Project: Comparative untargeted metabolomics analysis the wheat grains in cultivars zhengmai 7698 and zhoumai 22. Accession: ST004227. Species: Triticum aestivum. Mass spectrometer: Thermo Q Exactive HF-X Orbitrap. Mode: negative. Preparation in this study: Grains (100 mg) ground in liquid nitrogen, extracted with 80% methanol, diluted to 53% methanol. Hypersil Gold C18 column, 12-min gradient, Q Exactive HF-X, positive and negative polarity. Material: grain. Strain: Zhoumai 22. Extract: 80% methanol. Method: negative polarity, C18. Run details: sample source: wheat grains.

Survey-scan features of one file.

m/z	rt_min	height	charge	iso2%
770.5708	10.21	2.1e6	-	-
903.5191	10.22	5.8e6	-	-
831.5958	10.22	4.5e6	1	28
1105.4685	10.22	3.1e6	1	-
1038.4853	10.22	2.2e6	1	-
657.8888	10.22	2.0e6	-	-
1173.4556	10.22	1.9e6	1	-
1241.4422	10.22	1.5e6	-	-
621.4376	10.23	6.0e6	1	9
833.5541	10.23	2.3e6	-	-
494.9109	10.23	1.3e6	-	-
577.2762	10.24	6.1e6	1	-
327.2905	10.24	4.4e6	1	-
589.9014	10.24	3.2e6	1	-
650.8686	10.24	2.7e6	1	-
313.2386	10.24	1.6e6	-	-
378.9184	10.25	5.9e6	-	-
514.8933	10.25	4.0e6	-	-
582.8809	10.25	3.8e6	1	-
457.3326	10.25	3.8e6	1	-
645.2639	10.25	2.2e6	1	-
713.2517	10.25	1.7e6	1	-
362.9408	10.25	1.6e6	-	-
395.2780	10.25	1.5e6	-	-
690.8795	10.25	1.4e6	-	-
446.9059	10.26	3.9e6	-	-
442.8940	10.26	2.2e6	-	-
121.0283	10.27	6.2e6	-	-
325.2748	10.27	4.6e6	1	-
792.8608	10.28	6.9e6	-	-
1037.4814	10.28	4.4e6	-	-
860.8476	10.28	3.8e6	-	-
397.3321	10.28	2.8e6	1	-
928.8352	10.28	2.2e6	-	-
996.8232	10.28	1.6e6	-	-
562.8986	10.28	1.4e6	-	-
630.8862	10.28	1.3e6	-	-
826.8554	10.28	1.3e6	-	-
283.1104	10.29	9.7e6	1	-
453.9263	10.29	3.2e6	1	-
578.8691	10.29	2.5e6	-	-
758.8670	10.29	1.4e6	-	-
397.2362	10.30	1.3e6	-	-
329.2486	10.31	4.9e6	1	-
646.8571	10.31	1.6e6	-	-
568.3616	10.32	3.1e6	1	-
499.3641	10.33	8.1e6	1	6
305.2485	10.33	4.2e6	1	-
567.3517	10.33	2.5e6	-	-
899.4910	10.33	2.1e6	-	-
343.2852	10.34	3.9e6	1	-
367.2465	10.34	3.8e6	1	-
551.3358	10.34	1.4e6	1	-
423.2518	10.35	2.8e6	1	-
443.3167	10.35	2.7e6	1	-
355.3218	10.35	2.1e6	-	-
731.1446	10.36	5.4e6	-	-
799.1325	10.36	4.4e6	-	-
664.1608	10.36	1.9e6	-	-
521.1656	10.36	1.5e6	-	-
833.5538	10.37	1.5e6	-	-
385.1908	10.38	5.3e6	1	-
711.5052	10.38	1.6e6	-	-
394.3324	10.38	1.6e6	-	-
579.3305	10.39	5.1e6	-	-
457.3324	10.39	4.7e6	1	-
419.3531	10.39	3.4e6	1	-
637.5056	10.39	1.9e6	1	-
355.1582	10.40	7.0e6	1	-
301.2383	10.40	5.1e6	1	-
879.6656	10.40	4.4e6	1	16
1157.8862	10.40	1.5e6	1	-
511.4731	10.40	1.4e6	-	-
413.3424	10.40	1.4e6	-	-
431.3893	10.41	9.7e6	1	5
805.4051	10.41	6.2e6	1	9
947.6524	10.41	5.1e6	1	13
1015.6397	10.41	3.9e6	1	16
756.6001	10.41	3.5e6	1	13
811.6779	10.41	2.8e6	1	-
1083.6263	10.41	2.7e6	1	18
596.1728	10.41	2.3e6	1	-
313.1917	10.41	2.0e6	1	38
1151.6149	10.41	1.8e6	1	-
726.6262	10.41	1.7e6	1	-
1225.8738	10.41	1.6e6	1	28
788.5095	10.41	1.5e6	-	-
595.4257	10.41	1.5e6	-	-
873.3926	10.42	3.8e6	1	14
524.2994	10.42	2.9e6	1	-
941.3801	10.42	2.7e6	1	-
453.1784	10.42	2.0e6	1	-
624.5572	10.42	1.6e6	1	-
580.3341	10.42	1.6e6	1	-
381.3374	10.42	1.5e6	-	-
589.1532	10.42	1.5e6	-	-
663.1571	10.43	7.3e6	-	-
345.2798	10.43	6.1e6	1	-
1009.3669	10.44	2.0e6	1	-
732.1481	10.45	1.4e6	-	-
